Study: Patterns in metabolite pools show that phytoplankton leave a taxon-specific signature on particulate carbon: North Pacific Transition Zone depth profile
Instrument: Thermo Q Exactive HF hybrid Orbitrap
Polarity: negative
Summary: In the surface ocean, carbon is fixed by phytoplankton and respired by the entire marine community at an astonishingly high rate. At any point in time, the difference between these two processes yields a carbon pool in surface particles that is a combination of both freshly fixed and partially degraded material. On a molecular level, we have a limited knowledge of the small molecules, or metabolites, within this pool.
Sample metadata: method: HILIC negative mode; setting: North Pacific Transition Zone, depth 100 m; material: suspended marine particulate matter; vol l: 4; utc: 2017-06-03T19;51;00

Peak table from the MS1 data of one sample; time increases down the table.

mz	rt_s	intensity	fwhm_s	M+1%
99.019	1140	1.7e5	11	-
61.027	1141	3.5e5	21	-
374.807	1141	1.3e5	10	-
122.035	1142	4.0e5	6	-
95.024	1142	3.3e5	10	-
65.997	1142	3.1e5	8	-
125.035	1142	2.7e5	7	-
175.062	1142	2.4e5	7	-
60.974	1142	1.9e5	7	-
138.067	1142	1.8e5	10	-
114.019	1142	1.7e5	11	-
137.035	1142	1.4e5	20	-
101.035	1142	1.3e5	13	-
189.078	1142	1.2e5	7	-
216.831	1143	1.5e5	12	-
60.009	1143	1.2e5	10	-
88.003	1143	9.8e4	6	-
227.555	1144	2.3e5	47	-
148.051	1147	4.1e5	10	-
60.975	1147	1.8e5	29	-
111.019	1147	1.4e5	15	-
138.019	1149	1.2e5	42	-
116.906	1149	1.1e5	32	-
346.873	1150	3.3e5	63	-
143.071	1150	9.3e4	33	-
158.934	1152	3.4e5	65	-
192.910	1152	2.5e5	54	-
227.558	1152	2.5e5	37	-
143.915	1152	1.8e5	22	-
167.836	1152	1.4e5	24	-
97.040	1153	2.3e5	12	-
61.003	1154	4.5e5	14	-
82.040	1155	1.9e5	8	-
258.883	1155	1.9e5	42	-
88.003	1155	1.3e5	12	-
105.045	1156	4.3e5	6	-
122.035	1156	4.0e5	6	-
130.040	1156	3.8e5	7	-
123.055	1156	3.7e5	6	-
163.062	1156	3.7e5	5	-
95.024	1156	3.5e5	7	-
133.051	1156	3.4e5	3	-
159.067	1156	3.2e5	10	-
121.051	1156	3.1e5	17	-
107.024	1156	3.0e5	7	-
175.062	1156	3.0e5	8	-
118.040	1156	2.9e5	17	-
61.009	1156	2.5e5	17	-
108.019	1156	2.4e5	17	-
157.051	1156	2.2e5	18	-
149.046	1156	2.1e5	6	-
93.008	1156	2.1e5	25	-
121.040	1156	2.0e5	6	-
162.067	1156	1.9e5	4	-
147.067	1156	1.7e5	15	-
137.035	1156	1.6e5	6	-
114.019	1156	1.4e5	36	-
113.035	1156	1.3e5	14	-
99.019	1156	1.2e5	10	-
111.055	1156	1.2e5	7	-
224.906	1157	2.1e5	12	-
61.027	1158	2.7e5	7	-
171.831	1158	9.2e4	8	-
144.975	1159	1.3e5	41	-
99.925	1161	1.3e5	7	-
324.854	1161	1.2e5	11	-
166.957	1161	1.2e5	8	-
60.974	1162	1.9e5	16	-
264.899	1162	1.2e5	8	-
112.998	1162	7.4e4	9	-
60.979	1163	2.7e5	21	-
169.833	1164	1.8e5	41	-
186.078	1165	1.4e5	28	-
118.903	1166	7.6e4	6	-
118.040	1167	2.8e5	9	-
260.874	1167	2.4e5	15	-
119.024	1167	1.4e5	7	-
121.040	1167	1.4e5	8	-
98.973	1167	1.1e5	15	-
61.027	1168	3.5e5	52	-
122.967	1168	1.4e5	7	-
282.856	1169	1.2e5	8	-
101.035	1170	1.5e5	25	-
151.039	1170	8.9e4	7	-
61.009	1171	2.1e5	13	-
199.170	1174	1.1e5	13	-
168.050	1174	9.4e4	8	-
61.009	1176	2.2e5	20	-
60.974	1176	1.8e5	13	-
107.024	1177	3.2e5	7	-
138.066	1177	1.5e5	25	-
184.938	1177	1.1e5	7	-
148.051	1178	4.3e5	5	-
136.051	1178	4.2e5	5	-
134.035	1178	3.3e5	8	-
105.045	1178	3.0e5	15	-
120.056	1178	3.0e5	10	-
150.067	1178	2.7e5	54	-
131.035	1178	2.7e5	15	-
82.040	1178	2.5e5	13	-
